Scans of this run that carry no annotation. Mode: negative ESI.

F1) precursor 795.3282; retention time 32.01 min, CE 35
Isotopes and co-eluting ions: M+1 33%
productMz = [778.1334,777.1874,772.6691,763.4256,753.4307,751.6000,750.7400,736.9490,733.2166,721.8679,712.9175,709.1513,674.2741,666.0817,639.4399,633.3408,619.1354,607.3444,603.1811,527.4749,378.2861,359.1411];
rel = [47.2,60.2,17.6,24.6,19.0,52.4,41.8,25.8,10.0,46.9,22.2,8.0,24.0,11.7,11.5,35.2,100.0,50.0,8.7,9.8,13.7,29.7];

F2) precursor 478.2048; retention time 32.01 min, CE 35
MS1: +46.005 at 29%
productMz = [419.2251];
rel = [100.0];

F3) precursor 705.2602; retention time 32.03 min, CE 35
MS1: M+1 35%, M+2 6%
productMz = [687.3474,686.5059,669.0073,661.3829,656.6019,623.1777,607.5234,593.3470,587.2812,575.7977,542.5699,541.3325,529.2476,528.0955,508.3827,482.1946,445.1891,439.2893,437.2521,432.1320,359.1346,197.0182];
rel = [5.3,2.4,1.9,1.3,1.1,1.8,2.1,1.1,1.7,1.0,1.3,1.1,3.1,3.8,1.3,1.3,1.3,2.3,2.0,1.2,100.0,11.8];

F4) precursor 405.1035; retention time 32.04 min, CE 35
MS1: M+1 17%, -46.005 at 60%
productMz = [378.2822,369.3028,363.1555,359.1348,345.2667,333.0544,327.3318,297.3409,285.0564,267.1989,261.1337,242.9750,240.9572,231.2687,225.1405,160.9952];
rel = [3.1,2.9,5.0,3.3,100.0,1.3,1.3,1.8,2.1,3.6,1.6,1.8,17.0,1.2,2.0,4.3];

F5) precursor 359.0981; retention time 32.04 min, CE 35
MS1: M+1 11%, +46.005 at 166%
productMz = [197.0067,182.0591];
rel = [100.0,4.6];

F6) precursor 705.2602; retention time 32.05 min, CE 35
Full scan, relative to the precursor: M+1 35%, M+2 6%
productMz = [688.3831,687.7812,681.5729,671.3860,662.1966,646.2220,642.6087,641.7536,632.5417,626.4175,620.4823,606.6432,605.9454,572.3384,529.3963,452.2271,433.2921,415.2699,411.0230,360.1860,359.1360,345.1492];
rel = [4.1,7.8,2.0,6.9,8.7,2.1,5.3,8.5,1.3,5.3,12.3,3.7,5.5,1.5,1.5,1.3,3.6,3.1,4.9,78.9,100.0,1.7];

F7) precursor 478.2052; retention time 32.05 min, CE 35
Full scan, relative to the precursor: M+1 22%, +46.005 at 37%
productMz = [419.1995];
rel = [100.0];

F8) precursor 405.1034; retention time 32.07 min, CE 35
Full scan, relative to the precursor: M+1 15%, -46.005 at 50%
productMz = [387.3577,386.3180,374.4312,363.2360,361.0723,360.0179,359.0674,345.1848,343.2304,337.3528,333.1942,328.3042,327.2902,316.6724,309.3701,285.2841,266.9595,241.0350,225.1698,200.9836,167.1733,160.9575];
rel = [15.6,5.7,3.1,17.5,4.0,1.7,1.2,100.0,3.6,4.3,2.7,1.5,1.2,2.5,1.2,2.1,4.4,24.3,2.0,2.7,1.3,4.2];

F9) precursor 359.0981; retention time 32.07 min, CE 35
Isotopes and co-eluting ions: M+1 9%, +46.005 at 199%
productMz = [197.0006,181.9857];
rel = [100.0,4.9];

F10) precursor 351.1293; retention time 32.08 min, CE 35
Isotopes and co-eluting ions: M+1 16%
productMz = [333.1815,321.2317,315.3533,309.1271,306.9644,305.1724,303.2490,291.0944,289.0875,259.1151,248.9526,240.9141,231.1066,207.1311,203.0018,189.1349,184.0215,182.9990,160.9591,142.8694,127.0282,124.9581];
rel = [94.9,5.1,3.4,3.5,24.3,16.2,6.5,6.2,100.0,13.5,44.3,2.1,6.2,3.8,2.3,31.1,7.1,3.2,2.7,19.5,4.6,42.3];

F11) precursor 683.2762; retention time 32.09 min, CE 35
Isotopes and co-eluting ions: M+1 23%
productMz = [665.2458,653.5570,639.3776,638.5452,637.4131,620.5358,596.9072,578.2040,567.4716,555.4756,544.2552,522.2893,521.2130,484.6783,479.1836,478.4602,467.3249,403.1837,359.1270,315.0668,283.1261,251.3085];
rel = [40.5,6.6,62.6,100.0,6.0,9.9,9.4,5.4,12.1,5.6,7.1,10.0,29.3,9.3,5.3,20.7,6.9,5.5,23.9,9.4,20.0,10.0];

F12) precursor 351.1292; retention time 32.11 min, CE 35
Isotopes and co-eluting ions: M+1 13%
productMz = [333.1768,321.1913,315.1092,307.0070,305.1902,303.2394,291.1154,289.0764,271.2529,259.1558,251.0942,249.1401,231.0376,207.1435,203.0074,189.1899,184.1365,183.0934,171.1024,170.0244,142.9654,124.9310];
rel = [100.0,6.5,3.9,26.3,5.7,10.5,11.2,96.7,3.1,7.3,3.6,18.2,8.3,6.0,4.2,16.6,7.1,8.6,3.8,3.5,13.7,26.8];

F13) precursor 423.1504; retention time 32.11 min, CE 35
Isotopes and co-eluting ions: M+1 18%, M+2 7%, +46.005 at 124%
productMz = [405.3160,404.3188,387.2820,379.2487,377.2838,376.1570,375.2692,363.1862,361.3051,343.3459,337.2824,335.2650,291.1036,287.0636,261.0035,250.9828,241.0588,214.9513,191.1759,174.9203,172.9812,157.0249];
rel = [100.0,6.1,7.9,5.2,5.5,4.0,6.0,58.8,13.0,5.0,8.1,19.6,25.8,5.5,4.3,8.8,6.0,8.4,9.0,40.3,20.7,9.2];

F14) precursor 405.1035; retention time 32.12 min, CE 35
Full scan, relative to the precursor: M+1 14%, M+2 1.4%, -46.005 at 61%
productMz = [388.3158,387.3514,375.3102,364.1434,362.3560,361.1396,359.2964,346.2884,345.1215,333.3557,330.3281,325.8676,319.1798,315.9759,296.9453,254.1725,249.1400,242.1109,241.1020,178.7871,162.8348,160.8275];
rel = [21.5,58.5,4.1,12.6,8.7,12.1,14.0,20.4,100.0,6.6,5.2,3.9,11.4,4.3,5.0,6.2,4.7,12.6,28.9,3.8,7.2,6.5];

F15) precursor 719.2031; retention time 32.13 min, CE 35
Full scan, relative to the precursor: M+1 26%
productMz = [701.6520,700.8601,683.2342,682.3419,681.4608,675.4244,674.7910,671.7224,657.4737,631.3727,599.3229,598.3834,591.2686,575.3448,542.2443,539.4623,538.8450,530.1346,515.3115,441.3149,440.2911,359.1736];
rel = [8.3,18.1,5.1,6.7,4.0,21.5,9.4,4.2,6.7,3.9,7.6,4.0,4.5,6.8,4.2,5.2,8.8,3.4,8.2,3.2,3.9,100.0];

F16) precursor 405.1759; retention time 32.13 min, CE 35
productMz = [388.1801,387.3171,373.3847,363.2466,361.4348,360.3473,359.1692,345.1317,343.2623,333.3856,317.2552,315.3095,311.3123,288.9622,257.0239,243.2805,241.0288,225.2861,220.9246,179.1192,162.9328,160.9201];
rel = [3.2,14.1,1.1,9.8,3.1,1.1,47.4,100.0,4.4,4.9,1.5,2.0,1.2,1.6,1.4,1.4,42.8,5.0,1.7,2.0,1.8,3.6];

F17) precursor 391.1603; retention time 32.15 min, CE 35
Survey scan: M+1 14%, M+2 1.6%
productMz = [378.2888,374.1456,365.4422,349.2020,347.2799,346.3242,334.3757,327.6503,308.1488,268.1628,260.1932,212.2046,211.0686,183.0496,180.0762,178.8599,165.0974,161.9521,160.9699,143.8652,118.9808,112.9467];
rel = [2.3,1.9,1.4,3.3,1.4,100.0,1.6,1.7,3.2,1.2,5.2,3.9,5.0,1.4,3.2,2.7,1.3,13.2,20.0,3.5,1.4,2.9];

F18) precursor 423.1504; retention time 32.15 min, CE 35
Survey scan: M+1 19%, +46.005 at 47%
productMz = [405.1700,387.3823,379.3401,378.3893,377.2509,363.3051,361.1604,337.2866,335.2172,305.2022,291.2871,287.1058,271.8765,261.0294,247.0841,240.8811,214.9104,175.0011,172.9041,161.0641,157.0686,130.9684];
rel = [100.0,11.8,5.2,6.9,18.6,40.8,15.3,4.8,12.3,6.6,20.4,5.7,5.4,10.2,5.3,5.1,4.9,51.0,17.8,5.9,12.7,9.5];

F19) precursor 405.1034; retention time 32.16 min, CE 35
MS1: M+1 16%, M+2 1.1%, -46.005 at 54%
productMz = [388.1130,387.0905,364.1858,363.3777,362.2405,360.0815,359.2628,346.2331,345.1436,344.2398,330.0968,329.1519,319.0281,318.0078,290.2489,285.8981,267.3060,243.0309,242.1894,200.1546,181.1020,155.1100];
rel = [37.1,43.2,14.8,14.7,74.7,82.4,23.4,29.5,100.0,22.6,32.6,14.4,68.9,21.4,26.6,17.5,21.0,26.0,39.9,19.3,37.7,19.4];

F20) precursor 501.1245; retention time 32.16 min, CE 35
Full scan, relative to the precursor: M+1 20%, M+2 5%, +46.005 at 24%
productMz = [483.2557,464.9603,457.9378,457.1843,455.3547,454.4216,439.2645,429.4313,414.3830,405.2643,384.2724,375.3765,338.2137,337.1613,325.1197,303.2323,174.9308,163.0174];
rel = [17.8,3.1,2.8,2.9,12.3,1.9,5.2,3.3,1.1,2.1,1.2,1.3,1.1,10.1,8.5,1.1,2.5,100.0];

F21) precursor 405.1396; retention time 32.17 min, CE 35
productMz = [388.2405,387.1794,386.2641,373.1655,363.2669,361.0561,359.2322,345.1417,343.1587,333.4145,317.1025,311.3238,293.1364,267.2680,243.0825,241.0311,225.1347,183.1362,181.0667,178.9013,163.1414,161.1375];
rel = [1.5,9.0,1.3,2.1,12.6,4.6,100.0,51.4,5.8,4.8,1.4,1.3,1.2,1.6,2.4,39.0,2.1,1.4,2.6,2.8,2.3,5.8];

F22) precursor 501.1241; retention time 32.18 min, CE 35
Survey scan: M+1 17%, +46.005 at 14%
productMz = [483.2483,482.2514,457.1990,455.3523,454.1987,441.2710,439.1443,424.3270,410.8127,355.2786,337.1614,325.0323,319.1428,307.3102,175.0380,163.0374];
rel = [10.9,1.1,5.6,5.7,2.2,1.6,5.1,1.1,1.9,1.6,17.3,10.3,1.1,1.0,4.4,100.0];

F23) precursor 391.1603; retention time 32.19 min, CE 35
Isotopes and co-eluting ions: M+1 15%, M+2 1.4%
productMz = [374.3057,373.1649,364.2268,348.3777,347.6568,346.0266,330.2162,327.9907,308.1951,305.2355,260.0468,259.0520,237.9914,212.1754,179.9951,179.0742,168.1855,165.9882,165.0652,162.0102,161.0674,147.0934];
rel = [5.7,1.3,1.2,1.1,2.8,100.0,2.5,2.0,1.1,2.2,2.5,1.7,1.2,3.9,5.0,4.9,1.0,3.2,1.8,6.2,11.3,1.8];

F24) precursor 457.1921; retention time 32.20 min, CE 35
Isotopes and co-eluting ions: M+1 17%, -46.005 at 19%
productMz = [411.2890];
rel = [100.0];

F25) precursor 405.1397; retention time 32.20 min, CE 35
productMz = [387.1736,373.2900,369.1180,363.3360,361.2104,359.1916,345.2596,343.2107,337.2419,321.1996,297.2931,276.8043,245.3069,243.2173,241.0700,225.2200,216.9712,197.0626,181.0820,179.1241,163.0378,143.0983];
rel = [8.7,1.9,1.1,4.1,3.3,100.0,40.4,1.2,1.2,1.4,1.3,1.1,1.1,2.9,28.5,3.3,1.4,1.4,3.4,4.2,3.5,1.2];

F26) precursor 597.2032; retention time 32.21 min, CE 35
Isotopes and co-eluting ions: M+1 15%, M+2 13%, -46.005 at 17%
productMz = [579.2324,577.4570,562.3058,561.3880,553.3398,551.3099,533.2463,525.1151,511.4568,510.3961,507.0523,496.3976,479.5701,463.2592,457.5377,438.3146,425.4238,388.9140,204.0717,197.9162,172.7928];
rel = [3.4,3.6,2.0,2.6,100.0,19.8,1.1,3.1,2.7,1.5,3.1,2.0,3.0,1.5,1.7,1.5,2.5,1.7,1.3,1.3,1.1];

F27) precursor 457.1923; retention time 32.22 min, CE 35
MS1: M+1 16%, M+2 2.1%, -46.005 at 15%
productMz = [411.2273];
rel = [100.0];

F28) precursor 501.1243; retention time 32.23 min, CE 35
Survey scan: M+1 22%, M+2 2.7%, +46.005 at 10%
productMz = [484.2134,483.2744,458.4774,457.2477,455.3009,440.3042,439.2641,355.0557,338.1406,337.2095,326.1283,325.1317,272.1236,175.0832,164.0519,163.0009];
rel = [10.5,10.2,1.0,2.5,2.4,3.4,4.1,1.7,2.4,16.3,2.2,13.3,1.1,2.1,12.8,100.0];

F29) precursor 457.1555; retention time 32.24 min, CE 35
productMz = [439.1748,411.3120];
rel = [1.8,100.0];

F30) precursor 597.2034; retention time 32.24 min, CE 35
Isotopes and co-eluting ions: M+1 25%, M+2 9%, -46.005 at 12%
productMz = [588.4743,579.4112,578.5276,577.3646,566.5471,563.3452,553.4005,551.1669,550.2556,535.5529,513.4620,510.6653,507.2970,491.3201,481.4312,467.5012,465.2974,462.9161,461.3331,441.2410,415.1313,204.9116];
rel = [6.3,3.1,6.0,1.3,1.3,1.8,100.0,8.1,1.9,2.0,3.6,1.7,2.7,1.4,2.7,1.4,2.1,1.7,2.0,1.3,2.7,1.8];

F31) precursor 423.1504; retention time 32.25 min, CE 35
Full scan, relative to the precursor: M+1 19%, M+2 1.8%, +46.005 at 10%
productMz = [406.3055,405.2020,387.2432,379.1967,364.2226,363.2386,362.2572,361.3112,337.0460,335.1198,305.2532,214.9910,193.0775,191.0274,178.9369,176.0521,175.0318,173.0905,160.9844,156.9535,143.1044,130.9755];
rel = [20.9,100.0,6.1,3.5,16.5,55.2,4.9,6.9,3.9,6.1,8.3,10.2,7.5,5.5,3.0,4.5,41.3,23.1,5.0,12.3,3.6,7.7];

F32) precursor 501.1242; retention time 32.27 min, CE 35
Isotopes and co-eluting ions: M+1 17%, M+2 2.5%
productMz = [484.2338,483.1696,457.2732,440.3191,439.2379,338.2064,337.1281,326.1776,325.0576,174.9907,164.0363,163.0099];
rel = [4.9,10.3,1.1,1.9,3.8,2.8,20.5,2.7,9.2,2.4,13.0,100.0];

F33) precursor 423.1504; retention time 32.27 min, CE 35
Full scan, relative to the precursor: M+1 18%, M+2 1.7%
productMz = [406.3459,405.1466,387.1989,379.3639,364.3060,363.1593,361.2788,343.2092,336.8887,335.1074,306.3486,305.3156,291.3527,235.1109,215.0527,193.1069,191.0049,175.0858,172.9714,156.9789,143.0759,130.9605];
rel = [26.7,100.0,12.1,7.0,15.4,69.0,14.3,3.5,4.7,6.4,3.5,15.9,5.1,5.0,8.4,8.3,12.7,53.3,34.7,29.0,3.4,6.3];

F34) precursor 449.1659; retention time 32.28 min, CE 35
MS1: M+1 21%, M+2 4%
productMz = [431.3286,430.6770,413.1548,412.1311,411.2295,405.1207,403.2472,387.2195,385.2285,381.4042,361.2299,351.0655,327.2115,317.0035,287.1505,265.1900,241.1987,199.1059,184.0055,179.0012,158.1019,152.9906];
rel = [2.3,1.7,3.7,2.7,14.8,7.4,69.3,2.2,3.5,3.1,100.0,3.3,1.4,1.9,64.2,1.6,3.8,38.1,5.1,1.7,1.7,2.3];

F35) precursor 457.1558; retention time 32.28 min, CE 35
productMz = [438.2393,413.0626,411.2667,330.9182];
rel = [2.1,1.7,100.0,1.1];

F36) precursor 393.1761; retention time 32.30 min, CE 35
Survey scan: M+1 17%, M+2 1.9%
productMz = [347.1948,345.0017,289.1509,178.9521,161.0975];
rel = [100.0,1.3,1.1,2.4,1.6];

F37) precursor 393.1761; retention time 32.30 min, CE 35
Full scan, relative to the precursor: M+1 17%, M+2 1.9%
productMz = [376.2218,359.2714,350.0522,348.2161,347.3677,322.2583,316.2853,304.0533,276.9489,232.2061,178.9119,160.0582,143.0537];
rel = [42.1,1.2,1.4,100.0,29.9,20.3,2.7,5.3,3.7,1.4,2.0,23.3,1.8];

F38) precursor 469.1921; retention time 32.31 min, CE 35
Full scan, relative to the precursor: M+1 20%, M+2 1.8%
productMz = [452.3294,451.3093,434.3181,433.1930,432.1410,424.3610,423.2843,410.3399,409.2235,390.3703,389.3434,380.1595,363.2115,351.2411,338.2904,337.3073,294.2881,293.2107,175.0854,160.9764,159.1265,156.9692];
rel = [25.2,91.6,8.8,8.3,6.8,24.9,41.0,6.1,80.0,5.8,8.8,5.4,6.1,10.4,11.0,36.3,26.1,100.0,33.3,23.1,6.0,19.5];

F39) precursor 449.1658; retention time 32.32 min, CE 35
productMz = [432.2791,431.3489,413.3273,412.3802,411.3560,405.2765,403.2158,389.1945,387.1584,385.3165,381.3628,379.2674,361.1209,351.3083,287.0539,268.9583,259.2070,251.0148,233.0532,221.2146,199.0759,183.9638];
rel = [1.6,5.8,4.2,1.4,7.6,3.9,54.7,1.2,2.6,2.2,1.5,1.3,100.0,2.5,50.2,1.5,2.1,4.5,1.3,1.2,30.6,4.4];

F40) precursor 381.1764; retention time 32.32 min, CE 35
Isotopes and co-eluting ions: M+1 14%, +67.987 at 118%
productMz = [363.2101,345.2449,335.3033,317.2840,291.2267,161.0278];
rel = [100.0,3.0,2.9,30.7,12.4,1.5];

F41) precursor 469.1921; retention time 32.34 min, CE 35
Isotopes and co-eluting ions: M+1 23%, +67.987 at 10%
productMz = [452.3427,451.2654,448.2930,434.2307,433.2377,426.2967,424.3990,410.2028,409.2546,407.2762,389.1581,363.3625,352.3181,351.2025,338.3029,337.2054,333.2831,294.2897,293.2217,175.0352,161.1243,157.0159];
rel = [22.4,100.0,5.5,6.7,18.2,9.8,49.3,20.6,70.0,9.1,13.9,5.7,5.0,9.5,15.9,42.8,5.2,23.2,80.7,29.7,15.3,27.4];

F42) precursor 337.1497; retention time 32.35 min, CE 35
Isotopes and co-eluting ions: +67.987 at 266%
productMz = [322.0351,319.2913,307.3249,306.0444,293.2761,291.2261,277.2071,249.1689,233.0411,217.1483,201.1332,193.0018,189.1005,179.1309,175.0821,160.9778,157.1098,145.0091,131.0201,112.9439,111.1423,96.9658];
rel = [1.8,31.1,2.3,2.5,2.5,100.0,30.8,1.5,3.6,2.7,1.7,3.4,2.6,3.0,34.7,4.0,12.2,1.6,2.4,6.0,1.7,1.9];

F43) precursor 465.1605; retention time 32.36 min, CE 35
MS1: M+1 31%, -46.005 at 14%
productMz = [447.2419,429.1797,421.2957,419.1593,405.4618,403.0565,393.3537,381.3422,377.2778,375.3692,359.3050,347.2932,346.1025,339.2033,333.1892,303.2623,295.1835,291.1254,285.2231,283.3528,243.1213,198.9622];
rel = [8.4,39.6,6.2,100.0,2.3,1.3,1.1,4.4,1.2,3.2,1.6,3.3,1.2,1.7,1.8,8.5,2.3,2.6,2.1,1.3,1.4,1.2];

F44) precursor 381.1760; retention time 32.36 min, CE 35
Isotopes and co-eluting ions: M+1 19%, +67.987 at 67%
productMz = [363.3081,345.1699,335.2153,321.0409,317.2572,291.1426,160.9184];
rel = [100.0,2.4,2.0,1.3,27.5,17.7,2.0];

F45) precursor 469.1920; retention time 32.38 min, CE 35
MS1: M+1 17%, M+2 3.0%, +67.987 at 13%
productMz = [451.3336,433.4159,431.2071,425.3103,423.2615,409.3443,407.3189,397.1992,363.0452,351.1203,337.4026,296.2816,293.3213,174.9946,161.0175,157.0383];
rel = [11.2,1.5,1.0,4.4,100.0,6.5,1.2,1.2,1.0,1.0,10.1,2.4,10.6,4.3,3.3,2.9];

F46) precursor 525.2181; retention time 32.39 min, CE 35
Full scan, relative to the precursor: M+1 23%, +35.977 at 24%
productMz = [507.2719,489.2056,481.2482,479.7558,479.1356,477.2569,471.1076,465.1221,463.0012,453.0954,424.3763,407.3368,396.4652,373.3747,363.2167,335.3386,299.0848,234.7483,215.0454,213.1609,174.9225,173.0881];
rel = [100.0,8.1,12.9,5.0,88.3,4.8,4.9,21.3,4.8,8.9,8.9,14.5,12.3,6.7,10.6,6.6,7.4,4.6,8.3,4.9,39.8,8.1];

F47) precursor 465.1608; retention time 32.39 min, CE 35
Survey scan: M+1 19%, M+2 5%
productMz = [447.0498,429.1512,421.1562,419.3311,418.6976,417.3827,401.2060,392.9899,381.3643,333.1218,303.2650,295.2752,285.2102,283.0048,265.9746,258.1570,254.1154];
rel = [11.2,62.0,9.3,100.0,11.9,1.0,1.4,2.2,1.1,1.8,7.4,3.8,5.0,1.3,1.1,2.5,2.1];

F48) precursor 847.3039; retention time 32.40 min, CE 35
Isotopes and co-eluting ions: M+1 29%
productMz = [828.9417,828.2729,816.7248,803.4246,768.4623,761.5380,756.3681,715.4695,714.4180,639.2463,638.2537,599.4537,546.2546,535.6586,520.2466,499.3076,477.2331,423.2627,415.1167,413.4017,359.3293,355.2391];
rel = [3.0,2.0,13.3,4.3,4.3,4.3,6.5,3.8,7.5,7.0,4.1,2.2,5.0,8.5,3.8,2.9,1.8,100.0,2.8,3.6,3.7,2.6];

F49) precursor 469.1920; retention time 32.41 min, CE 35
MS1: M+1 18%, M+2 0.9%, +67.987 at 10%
productMz = [451.2909,433.3242,431.3577,425.2920,423.3152,409.2632,389.3900,337.3336,293.2625,175.1051,161.1326,158.9311,157.0789];
rel = [8.7,1.0,1.5,3.8,100.0,7.3,5.3,7.8,7.0,3.3,2.9,1.2,1.4];

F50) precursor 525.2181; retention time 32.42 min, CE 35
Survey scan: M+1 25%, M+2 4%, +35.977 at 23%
productMz = [507.3420,506.2820,489.1691,481.1505,479.1962,465.8904,465.2776,445.3203,424.3684,405.4886,363.3660,357.2799,337.1013,335.1909,274.8160,233.0961,190.9620,179.0699,174.9564,173.0667,161.1034,156.9557];
rel = [82.3,4.8,16.7,7.4,100.0,4.3,38.3,14.8,4.3,2.6,3.3,4.7,5.6,8.5,2.6,4.8,3.5,3.6,11.6,3.7,9.5,13.3];

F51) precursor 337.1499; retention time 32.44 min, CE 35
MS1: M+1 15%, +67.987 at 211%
productMz = [319.2293,305.2196,293.9880,293.1352,291.2168,289.2141,277.1765,275.2535,249.2604,247.2419,219.0902,189.1714,179.2029,175.1057,160.9616,157.1457,129.0126,100.9233];
rel = [17.4,1.3,1.0,5.1,100.0,2.1,12.5,1.4,1.8,1.4,1.1,2.0,2.6,21.1,5.6,11.3,3.2,2.5];

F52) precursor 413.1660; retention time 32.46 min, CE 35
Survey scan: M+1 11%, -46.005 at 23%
productMz = [397.9843,385.3802,383.3917,367.2688,349.9608,326.1049,281.1032,280.1708,279.2704,250.9893,250.2260,233.0734,188.0598,161.0433,144.1265,137.0340];
rel = [1.3,1.8,2.1,100.0,2.2,2.6,3.9,16.0,10.7,2.4,1.1,7.2,8.2,1.0,1.1,3.5];

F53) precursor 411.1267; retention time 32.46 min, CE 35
productMz = [392.2729,369.3351,364.2184,363.3368,362.3030,351.1353,321.2618,293.1558,279.1798,233.1065,160.9898,148.8386,143.9388,142.9995,131.0829,124.8970,118.0087];
rel = [1.5,2.2,4.0,1.4,4.7,2.3,1.3,2.2,100.0,4.2,6.8,1.4,6.8,3.7,1.6,1.1,3.6];

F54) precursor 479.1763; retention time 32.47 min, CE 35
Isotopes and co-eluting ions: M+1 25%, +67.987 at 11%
productMz = [461.3375,460.7050,443.4927,435.4231,433.2227,420.2437,419.2428,389.1381,363.2513,355.1978,347.2535,346.3702,337.1882,317.3865,316.2014,235.1201,193.0058,178.9955,175.1153,173.0234,160.9707,157.0046];
rel = [14.6,5.7,2.3,3.1,10.8,14.8,48.1,2.5,100.0,4.1,4.2,2.3,20.8,2.4,2.8,26.6,68.3,5.8,6.7,3.6,2.7,2.8];

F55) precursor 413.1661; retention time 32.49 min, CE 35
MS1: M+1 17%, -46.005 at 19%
productMz = [395.2934,369.2174,367.2018,326.1898,294.1219,281.2425,280.1639,279.1165,251.1448,233.0908,188.0448,136.8565];
rel = [1.5,1.7,100.0,2.5,1.2,6.4,4.6,8.9,2.7,3.2,6.3,1.8];

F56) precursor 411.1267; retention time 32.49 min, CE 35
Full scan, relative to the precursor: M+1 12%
productMz = [369.1942,365.1889,364.3542,363.3418,362.1286,293.2620,279.1165,233.0507,179.0422,161.0169,148.9337,143.9948,142.9353,130.9424,117.9722];
rel = [1.2,4.1,3.4,1.1,4.0,1.7,100.0,3.3,1.2,7.4,1.4,14.3,3.1,1.5,4.6];

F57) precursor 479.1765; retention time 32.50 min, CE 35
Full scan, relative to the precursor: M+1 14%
productMz = [461.2925,460.4016,435.2339,433.1582,420.2654,419.2695,415.2447,395.3149,363.2423,355.0000,347.0186,337.2245,316.3817,293.1064,289.2539,237.2885,235.0739,217.0029,193.0802,178.9019,175.0980,149.0401];
rel = [27.3,2.4,6.7,5.8,15.7,37.2,2.1,2.6,100.0,6.9,6.0,36.6,4.9,2.5,2.8,2.2,35.1,2.1,82.3,5.2,13.0,2.6];

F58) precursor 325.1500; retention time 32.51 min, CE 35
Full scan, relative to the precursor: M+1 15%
productMz = [307.1763,281.2242,279.1705,233.1323,160.9991,145.1084,112.9114,100.9389];
rel = [7.5,3.0,100.0,4.2,6.4,2.0,1.4,4.0];

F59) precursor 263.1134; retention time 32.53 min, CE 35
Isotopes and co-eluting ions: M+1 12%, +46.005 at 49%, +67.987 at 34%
productMz = [248.1190,246.1032,245.1616,235.0464,233.1841,230.9439,227.1427,219.1505,218.2784,217.0931,209.0430,207.9246,201.1248,187.1292,175.0458,172.8844,158.8231,134.9548,111.0738,96.9124];
rel = [8.0,8.7,59.7,3.8,2.5,4.6,2.8,16.7,13.8,25.9,9.6,11.3,3.6,11.4,12.2,10.1,5.3,6.1,6.6,100.0];

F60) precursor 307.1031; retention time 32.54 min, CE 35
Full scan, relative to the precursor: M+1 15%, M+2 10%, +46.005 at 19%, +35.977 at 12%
productMz = [289.1567,288.1561,273.2115,271.2184,265.1320,263.1730,261.0776,246.7784,242.0449,241.1740,231.1780,221.1724,218.9810,217.1615,215.0807,210.8683,189.1133,170.9927,154.8281,145.0297,138.8799,134.9669];
rel = [100.0,5.5,8.2,10.6,12.1,14.3,8.3,8.1,5.7,9.0,7.8,6.2,24.2,7.1,26.7,6.8,79.8,8.9,5.7,6.4,6.1,15.1];

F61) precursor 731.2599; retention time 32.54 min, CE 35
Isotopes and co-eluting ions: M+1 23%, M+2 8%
productMz = [713.1923,712.2645,698.1990,687.8484,687.1117,671.2719,647.5080,645.2335,584.1214,581.4348,578.3803,569.1123,557.3287,556.2037,555.3985,537.3505,528.2508,525.4083,423.3779,416.3103,344.2418,260.9506];
rel = [10.9,10.1,5.0,3.9,46.9,8.7,5.1,7.0,6.2,4.2,7.0,7.7,3.9,7.3,14.4,5.7,4.3,5.3,100.0,5.9,5.0,5.1];

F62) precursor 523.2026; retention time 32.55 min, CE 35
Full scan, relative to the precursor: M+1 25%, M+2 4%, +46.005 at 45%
productMz = [505.2969,503.3591,487.1400,479.0286,477.1606,465.3269,463.2427,437.2796,427.0080,407.2951,387.1977,374.3726,372.0635,371.0594,359.1912,347.2664,335.2280,329.2487,315.1741,285.1884,281.0888,257.2076];
rel = [50.9,4.0,2.2,16.1,100.0,2.4,8.4,23.9,2.5,6.8,2.8,2.4,5.7,2.7,18.9,17.1,2.5,2.4,4.6,11.1,2.4,3.7];

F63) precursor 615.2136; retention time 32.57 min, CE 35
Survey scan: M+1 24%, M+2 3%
productMz = [597.6414,589.9612,579.5413,578.8447,577.3659,571.2285,569.2595,543.3828,539.2844,528.9653,525.3276,499.2618,475.3713,474.5273,471.1878,451.4133,441.1674,439.3134,421.2867,262.8103,253.0316,172.9582];
rel = [34.0,26.8,19.1,15.1,23.2,82.0,18.2,14.6,34.2,30.1,35.3,44.3,17.2,29.5,49.4,21.2,20.5,19.1,14.7,100.0,11.6,16.8];

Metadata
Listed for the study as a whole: Petroselinum crispum, blank sample
Mass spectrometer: LTQ-FT (Thermo Fisher Scientific)
Run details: treatment: cultivation shelf grown; organism: Petroselinum crispum; tissue: shoot; cultivar: Paramount
Study: LC-MS analysis of parsley
Repository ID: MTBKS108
